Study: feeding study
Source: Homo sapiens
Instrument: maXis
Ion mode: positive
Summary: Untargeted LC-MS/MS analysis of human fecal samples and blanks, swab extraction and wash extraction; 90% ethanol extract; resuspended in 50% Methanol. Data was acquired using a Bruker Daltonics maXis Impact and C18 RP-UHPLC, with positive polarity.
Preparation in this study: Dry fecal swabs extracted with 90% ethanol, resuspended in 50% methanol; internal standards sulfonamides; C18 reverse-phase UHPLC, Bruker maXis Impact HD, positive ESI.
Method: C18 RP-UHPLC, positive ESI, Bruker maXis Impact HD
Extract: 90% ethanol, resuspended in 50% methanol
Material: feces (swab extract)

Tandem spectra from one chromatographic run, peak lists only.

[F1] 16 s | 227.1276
"m/z","Rel. Int. %"
"109.9632","31"
"110.0700","21"
"110.9600","35"
"123.0289","24"
"128.9688","26"
"141.0402","44"
"151.0341","25"
"159.0502","100"
"162.9950","25"
"163.9947","28"
"164.9918","35"
"192.9863","21"
"202.9701","23"
"220.9815","29"

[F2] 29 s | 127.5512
"m/z","Rel. Int. %"
"58.9974","7"
"65.0385","17"
"66.0448","7"
"84.0430","8"
"84.9868","5"
"85.0377","8"
"94.0413","100"
"95.0438","5"
"97.0105","7"
"97.0755","8"
"109.0396","9"
"110.0227","16"
"112.0854","6"
"113.0172","8"

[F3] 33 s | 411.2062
"m/z","Rel. Int. %"
"113.0703","12"
"120.0805","11"
"124.0758","21"
"125.0053","42"
"135.0902","19"
"138.0915","20"
"145.0430","100"
"153.0373","12"
"198.0934","8"
"210.1054","57"
"211.1068","8"
"239.0861","19"
"284.1428","25"
"304.1481","12"

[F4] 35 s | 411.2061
"m/z","Rel. Int. %"
"113.0704","13"
"120.0790","12"
"124.0760","21"
"125.0049","35"
"135.0909","22"
"138.0912","15"
"145.0421","100"
"153.0375","9"
"210.1058","54"
"211.1034","8"
"239.0849","21"
"256.1491","9"
"284.1433","22"
"304.1466","13"

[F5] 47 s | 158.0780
"m/z","Rel. Int. %"
"65.0386","5"
"66.0474","5"
"81.0331","9"
"88.0211","5"
"94.0409","100"
"95.0455","5"
"97.0097","11"
"97.0757","11"
"100.0209","6"
"120.0445","4"
"125.0053","14"
"126.0130","10"
"131.0636","63"
"133.0582","5"

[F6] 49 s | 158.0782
"m/z","Rel. Int. %"
"65.0375","4"
"66.0455","10"
"73.0098","5"
"81.0325","8"
"94.0409","100"
"95.0450","6"
"97.0104","10"
"97.0762","10"
"100.0205","7"
"125.0055","8"
"126.0130","11"
"131.0629","50"
"132.0685","4"
"133.0587","4"

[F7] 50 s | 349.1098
"m/z","Rel. Int. %"
"125.0055","9"
"132.0450","7"
"135.0900","6"
"135.9980","8"
"164.0169","28"
"166.0140","13"
"192.0475","10"
"195.0959","5"
"207.0589","10"
"210.0092","7"
"222.0824","6"
"223.0900","100"
"224.0916","8"
"225.0837","5"

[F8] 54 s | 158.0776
"m/z","Rel. Int. %"
"65.0391","5"
"66.0460","4"
"81.0334","8"
"88.0211","4"
"90.0373","5"
"94.0409","100"
"95.0459","9"
"97.0098","13"
"97.0756","12"
"100.0203","8"
"125.0049","10"
"126.0129","9"
"131.0630","60"
"133.0597","3"

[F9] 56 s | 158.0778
"m/z","Rel. Int. %"
"65.0390","4"
"66.0462","5"
"81.0339","9"
"88.0216","6"
"90.0370","4"
"94.0410","100"
"95.0467","10"
"97.0100","11"
"97.0756","12"
"100.0206","5"
"125.0046","6"
"126.0122","14"
"131.0632","58"
"132.0660","4"

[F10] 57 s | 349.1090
"m/z","Rel. Int. %"
"124.0781","4"
"125.0046","7"
"132.0451","7"
"135.0921","4"
"135.9977","6"
"163.0860","6"
"164.0170","21"
"166.0130","6"
"192.0478","7"
"195.0958","9"
"207.0589","10"
"210.0082","6"
"223.0896","100"
"224.0924","12"

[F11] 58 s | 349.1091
"m/z","Rel. Int. %"
"125.0046","5"
"132.0449","7"
"135.0903","5"
"135.9979","5"
"163.0873","7"
"164.0165","28"
"166.0132","8"
"192.0474","6"
"195.0948","5"
"207.0598","6"
"222.0805","5"
"223.0898","100"
"224.0912","12"
"225.0890","6"

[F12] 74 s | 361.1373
"m/z","Rel. Int. %"
"125.0070","16"
"129.0486","17"
"130.0542","34"
"131.0656","17"
"137.0830","83"
"138.0889","14"
"145.0427","13"
"145.0771","11"
"177.0507","100"
"178.0569","19"
"200.1315","8"
"223.0906","43"
"255.0595","17"
"307.1676","9"

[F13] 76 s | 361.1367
"m/z","Rel. Int. %"
"110.0994","12"
"129.0495","12"
"130.0547","20"
"131.0640","11"
"137.0831","100"
"138.0904","34"
"144.0784","16"
"145.0417","25"
"151.0224","12"
"152.0264","13"
"161.0217","12"
"177.0513","93"
"223.0906","39"
"255.0626","14"

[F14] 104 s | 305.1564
"m/z","Rel. Int. %"
"95.0853","3"
"112.1128","3"
"117.9789","4"
"119.9934","14"
"123.0794","7"
"144.1020","7"
"163.9836","14"
"169.0870","4"
"203.0592","5"
"305.1569","100"

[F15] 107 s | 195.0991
"m/z","Rel. Int. %"
"91.0564","7"
"94.0414","14"
"107.0482","37"
"115.0539","52"
"116.0616","100"
"119.0719","15"
"131.0606","7"
"133.0708","6"
"135.0440","44"
"137.0145","8"
"143.0652","15"
"144.0558","40"
"151.0312","49"
"179.0286","6"

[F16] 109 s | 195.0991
"m/z","Rel. Int. %"
"94.0410","15"
"95.0846","12"
"107.0491","12"
"108.0536","8"
"115.0537","66"
"116.0620","100"
"135.0434","40"
"136.0479","11"
"143.0728","13"
"144.0569","42"
"145.0601","11"
"151.0315","45"
"153.1042","12"
"178.0423","12"

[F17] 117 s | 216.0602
"m/z","Rel. Int. %"
"115.0540","40"
"116.0615","56"
"117.0664","8"
"119.0727","8"
"123.0798","8"
"125.0147","10"
"143.0588","8"
"143.0736","10"
"144.0567","44"
"151.0309","100"
"152.0350","25"
"153.0280","56"
"154.0324","8"
"179.0240","11"

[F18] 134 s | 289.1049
"m/z","Rel. Int. %"
"92.9822","12"
"123.0808","13"
"145.1127","6"
"150.0031","100"
"151.0063","6"
"151.9986","16"
"169.0865","7"

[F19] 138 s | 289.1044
"m/z","Rel. Int. %"
"92.9825","12"
"95.0855","3"
"104.9853","5"
"123.0795","8"
"139.0039","5"
"150.0040","100"
"151.9983","14"
"243.1327","4"

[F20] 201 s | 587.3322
"m/z","Rel. Int. %"
"116.0693","9"
"213.1243","100"
"214.1262","13"
"230.1399","18"
"248.1511","6"
"265.1894","3"
"293.1862","4"
"294.1889","4"
"311.1979","13"
"321.1831","8"
"322.1856","3"
"329.1565","4"
"339.1997","4"
"347.2158","4"

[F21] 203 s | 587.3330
"m/z","Rel. Int. %"
"116.0715","4"
"198.1151","2"
"213.1244","100"
"214.1281","6"
"216.1262","3"
"230.1410","10"
"248.1511","12"
"263.1772","5"
"293.1506","3"
"311.1987","7"
"321.1837","9"
"329.2122","6"
"339.1972","5"
"357.2021","3"

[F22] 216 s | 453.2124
"m/z","Rel. Int. %"
"393.2120","32"
"394.2185","4"
"451.2175","100"
"453.2149","11"

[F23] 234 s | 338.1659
"m/z","Rel. Int. %"
"120.0842","33"
"123.0828","39"
"151.0507","78"
"161.0667","32"
"163.0509","100"
"164.0558","29"
"176.1085","28"
"183.0657","39"
"207.0552","37"
"209.0804","74"
"219.1168","63"
"279.1192","33"
"335.6582","31"
"338.1655","28"

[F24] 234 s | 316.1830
"m/z","Rel. Int. %"
"105.0320","49"
"125.0063","46"
"130.0589","67"
"145.0190","56"
"149.0605","87"
"161.0643","36"
"176.0500","39"
"189.0445","78"
"196.0863","32"
"207.0557","72"
"233.0713","100"
"251.0833","65"
"277.0993","57"
"293.1446","50"

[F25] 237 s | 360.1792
"m/z","Rel. Int. %"
"97.0657","45"
"99.0432","41"
"110.0705","57"
"111.0438","53"
"116.0712","33"
"125.0067","32"
"163.1141","34"
"233.0719","52"
"238.1801","37"
"261.1312","37"
"297.0763","37"
"349.1853","46"
"357.6690","52"
"360.1770","100"

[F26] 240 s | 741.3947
"m/z","Rel. Int. %"
"741.3941","100"

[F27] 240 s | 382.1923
"m/z","Rel. Int. %"
"105.0716","13"
"119.0851","16"
"147.1168","22"
"161.0979","13"
"251.1800","23"
"261.1334","13"
"269.1928","41"
"311.2026","20"
"329.2158","22"
"347.2281","15"
"349.1865","15"
"379.6858","18"
"380.2442","47"
"382.1924","100"

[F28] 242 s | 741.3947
"m/z","Rel. Int. %"
"119.0866","3"
"133.0876","1"
"164.1101","3"
"177.1147","1"
"207.1146","27"
"208.1171","9"
"209.0810","2"
"209.1191","1"
"341.1548","1"
"369.1672","3"
"370.1740","1"
"371.1710","3"
"391.1499","4"
"741.3947","100"

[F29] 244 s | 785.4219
"m/z","Rel. Int. %"
"133.0880","2"
"207.1145","2"
"255.1184","1"
"287.0778","1"
"305.0933","1"
"347.1070","1"
"390.1621","3"
"391.1542","2"
"415.1972","2"
"416.1676","1"
"419.1940","1"
"475.1806","1"
"595.2232","1"
"785.4221","100"

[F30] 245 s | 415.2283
"m/z","Rel. Int. %"
"87.0449","3"
"89.0601","9"
"99.0445","7"
"133.0868","7"
"294.1611","3"
"297.0789","100"
"298.0821","22"
"305.1619","5"
"331.1745","3"
"347.1721","6"
"349.1845","5"
"375.2030","3"
"391.1969","10"
"393.2136","7"

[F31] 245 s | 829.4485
"m/z","Rel. Int. %"
"133.0882","1"
"829.4488","100"

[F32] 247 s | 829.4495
"m/z","Rel. Int. %"
"137.0553","1"
"169.0888","1"
"223.0967","1"
"323.1480","1"
"381.1860","1"
"411.2386","1"
"413.1791","1"
"426.1818","1"
"431.1947","1"
"443.1974","1"
"471.2265","1"
"489.2386","1"
"499.2516","1"
"829.4474","100"

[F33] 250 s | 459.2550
"m/z","Rel. Int. %"
"89.0604","57"
"99.0443","48"
"111.0451","32"
"133.0876","100"
"155.0722","30"
"177.1114","21"
"180.1036","22"
"335.2252","25"
"349.1865","61"
"375.2016","38"
"391.1981","53"
"393.2122","53"
"435.2237","65"
"437.2390","47"

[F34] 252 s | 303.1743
"m/z","Rel. Int. %"
"96.0826","3"
"97.0654","3"
"99.0831","3"
"107.0503","5"
"120.0816","11"
"121.0884","6"
"123.0813","5"
"124.0766","29"
"134.0984","4"
"138.0936","15"
"162.0918","3"
"179.1044","3"
"180.1035","100"
"181.1063","10"

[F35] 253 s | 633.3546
"m/z","Rel. Int. %"
"89.0603","7"
"133.0871","8"
"177.1135","2"
"261.1336","2"
"305.1613","2"
"349.1881","3"
"393.2158","3"
"437.2410","3"
"481.2675","3"
"630.3360","21"
"630.8381","14"
"631.3402","6"
"631.8395","2"
"633.3452","100"

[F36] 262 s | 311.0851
"m/z","Rel. Int. %"
"92.0504","18"
"108.0454","40"
"127.0514","4"
"141.0547","4"
"154.0630","11"
"155.0703","7"
"156.0131","38"
"156.0785","100"
"157.0812","7"
"173.0603","9"
"218.0255","9"
"230.0828","4"
"245.1063","11"
"311.0847","16"

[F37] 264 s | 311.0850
"m/z","Rel. Int. %"
"85.0291","4"
"92.0505","19"
"108.0455","41"
"141.0545","4"
"154.0627","12"
"155.0704","7"
"156.0132","34"
"156.0786","100"
"157.0813","7"
"173.0605","8"
"218.0257","9"
"230.0834","4"
"245.1061","9"
"311.0843","14"

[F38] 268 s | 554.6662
"m/z","Rel. Int. %"
"87.0461","22"
"89.0607","89"
"95.0496","15"
"113.0601","14"
"133.0877","100"
"134.0925","15"
"137.0591","18"
"155.0723","16"
"177.1131","25"
"209.0803","12"
"283.0673","15"
"393.2146","13"
"481.2653","16"
"525.2848","13"

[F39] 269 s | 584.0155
"m/z","Rel. Int. %"
"87.0449","3"
"89.0606","15"
"111.0458","3"
"133.0862","21"
"137.0596","2"
"155.0702","3"
"177.1141","7"
"343.1692","100"
"464.2238","7"
"465.2304","3"
"467.2459","2"
"481.2654","2"
"569.3215","2"
"581.3591","2"

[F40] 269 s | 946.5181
"m/z","Rel. Int. %"
"141.0194","25"
"159.0303","10"
"163.0605","18"
"219.1772","9"
"381.3219","12"
"403.3383","11"
"421.3508","83"
"422.3533","27"
"423.3631","11"
"439.3607","100"
"440.3629","30"
"457.3730","16"
"571.4036","8"
"597.3842","8"

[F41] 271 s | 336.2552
"m/z","Rel. Int. %"
"105.0692","2"
"120.0805","3"
"123.0798","2"
"163.1363","2"
"164.1429","2"
"176.1443","3"
"246.2245","4"
"274.2185","34"
"275.2229","8"
"290.2134","3"
"292.2297","45"
"293.2297","8"
"334.2397","14"
"336.2552","100"

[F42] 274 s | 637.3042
"m/z","Rel. Int. %"
"343.1648","100"
"344.1683","23"
"345.1708","3"
"438.2044","2"
"464.2170","7"
"465.2235","6"
"466.2318","7"
"467.2374","3"
"512.2188","3"
"513.2273","3"
"589.3003","4"
"637.3036","15"

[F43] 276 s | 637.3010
"m/z","Rel. Int. %"
"343.1634","100"
"344.1670","25"
"345.1706","3"
"438.2017","2"
"464.2154","6"
"465.2189","6"
"466.2292","6"
"467.2333","4"
"512.2184","3"
"513.2244","4"
"589.2961","4"
"637.3007","21"

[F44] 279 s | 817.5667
"m/z","Rel. Int. %"
"133.0823","10"
"209.0801","11"
"237.1076","16"
"271.1067","10"
"337.2490","21"
"355.2567","100"
"356.2620","15"
"373.2668","66"
"374.2686","26"
"397.1802","12"
"401.1662","10"
"452.3007","10"
"471.2096","13"
"815.4384","12"

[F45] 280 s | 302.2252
"m/z","Rel. Int. %"
"85.0260","100"
"86.0287","3"
"123.1135","2"
"144.0985","11"
"159.1337","5"
"243.1524","18"
"244.1559","2"
"302.2252","18"

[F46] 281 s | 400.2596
"m/z","Rel. Int. %"
"85.0275","21"
"95.0833","13"
"109.0974","13"
"113.0570","12"
"119.0838","13"
"135.1138","30"
"144.0966","23"
"153.1244","18"
"161.1284","23"
"179.1392","24"
"331.2017","15"
"380.2692","13"
"398.2760","22"
"400.2594","100"

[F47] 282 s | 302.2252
"m/z","Rel. Int. %"
"85.0259","100"
"86.0313","4"
"95.0820","4"
"97.0625","7"
"109.0622","3"
"119.0816","3"
"125.0916","4"
"139.0038","5"
"144.0982","6"
"145.0974","4"
"159.1319","5"
"180.0983","7"
"243.1546","12"
"302.2246","18"

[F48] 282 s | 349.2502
"m/z","Rel. Int. %"
"93.0665","51"
"95.0824","59"
"105.0661","43"
"107.0821","48"
"109.0972","41"
"121.0976","79"
"133.0985","36"
"139.1079","100"
"141.1239","93"
"149.0917","36"
"163.1066","39"
"277.2087","92"
"295.2196","81"
"332.2136","37"

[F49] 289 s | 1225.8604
"m/z","Rel. Int. %"
"337.2504","3"
"355.2607","85"
"356.2639","22"
"357.2668","3"
"373.2711","100"
"374.2745","27"
"375.2772","4"
"391.2812","22"
"392.2848","6"
"799.5652","6"
"800.5679","3"
"817.5754","11"
"818.5783","6"

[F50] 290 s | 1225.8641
"m/z","Rel. Int. %"
"337.2515","4"
"355.2618","84"
"356.2648","22"
"357.2675","3"
"373.2720","100"
"374.2760","25"
"375.2792","4"
"391.2822","22"
"392.2867","6"
"799.5673","5"
"800.5692","3"
"817.5773","10"
"818.5810","5"

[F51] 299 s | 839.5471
"m/z","Rel. Int. %"
"355.2562","6"
"373.2659","4"
"431.2687","100"
"432.2721","25"
"433.2763","4"
"449.2779","12"
"450.2816","3"

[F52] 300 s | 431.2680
"m/z","Rel. Int. %"
"109.0981","9"
"145.0994","13"
"147.1142","14"
"159.1140","9"
"171.0989","9"
"245.1312","11"
"247.1635","9"
"355.2590","15"
"356.2585","9"
"379.2882","11"
"397.3022","13"
"411.2154","18"
"429.2238","18"
"431.2704","100"

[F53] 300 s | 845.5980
"m/z","Rel. Int. %"
"355.2568","100"
"356.2579","36"
"365.2758","22"
"371.2502","15"
"373.2654","60"
"374.2693","20"
"383.2883","28"
"401.2988","26"
"431.2712","15"
"432.2705","26"
"433.2742","18"
"434.2796","12"
"437.2940","23"
"439.2200","12"

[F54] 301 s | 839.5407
"m/z","Rel. Int. %"
"355.2523","6"
"373.2595","3"
"429.2504","3"
"431.2657","100"
"432.2684","27"
"433.2715","4"
"449.2752","12"
"450.2806","4"

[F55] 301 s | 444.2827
"m/z","Rel. Int. %"
"84.0423","25"
"95.0818","11"
"102.0519","25"
"109.0972","7"
"130.0460","94"
"131.0494","7"
"147.1127","8"
"148.0559","100"
"149.0581","7"
"161.1264","7"
"223.0877","7"
"237.1039","8"
"241.2216","22"
"279.2240","7"

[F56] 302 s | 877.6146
"m/z","Rel. Int. %"
"323.2276","30"
"341.2398","77"
"353.2391","49"
"359.2482","100"
"371.2476","33"
"377.2577","33"
"389.2574","31"
"395.2856","31"
"397.3001","72"
"415.3119","73"
"433.3169","77"
"434.3216","29"
"471.1804","42"
"473.2224","33"

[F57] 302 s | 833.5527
"m/z","Rel. Int. %"
"335.2277","5"
"353.2382","24"
"354.2420","8"
"355.2516","5"
"371.2487","20"
"372.2520","7"
"389.2571","15"
"390.2614","5"
"424.2945","5"
"429.2492","100"
"430.2531","23"
"431.2627","11"
"447.2590","24"
"448.2636","6"

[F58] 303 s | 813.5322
"m/z","Rel. Int. %"
"245.1482","9"
"271.1631","14"
"335.2296","28"
"336.2331","7"
"353.2398","100"
"354.2430","27"
"355.2546","30"
"356.2591","7"
"371.2499","47"
"372.2536","13"
"373.2648","15"
"389.2599","46"
"390.2634","13"
"407.2704","11"

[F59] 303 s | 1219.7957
"m/z","Rel. Int. %"
"271.1642","5"
"335.2303","13"
"353.2400","80"
"354.2441","20"
"355.2546","10"
"371.2505","42"
"372.2534","11"
"373.2649","10"
"389.2604","100"
"390.2639","25"
"407.2705","53"
"408.2741","15"
"813.5322","24"
"814.5361","14"

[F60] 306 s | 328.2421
"m/z","Rel. Int. %"
"83.0833","19"
"85.0272","100"
"95.0834","8"
"97.0620","10"
"99.0425","8"
"109.0617","13"
"109.0988","13"
"121.0983","14"
"123.0783","19"
"135.0778","7"
"139.0717","9"
"144.0986","21"
"269.1693","16"
"328.2416","32"
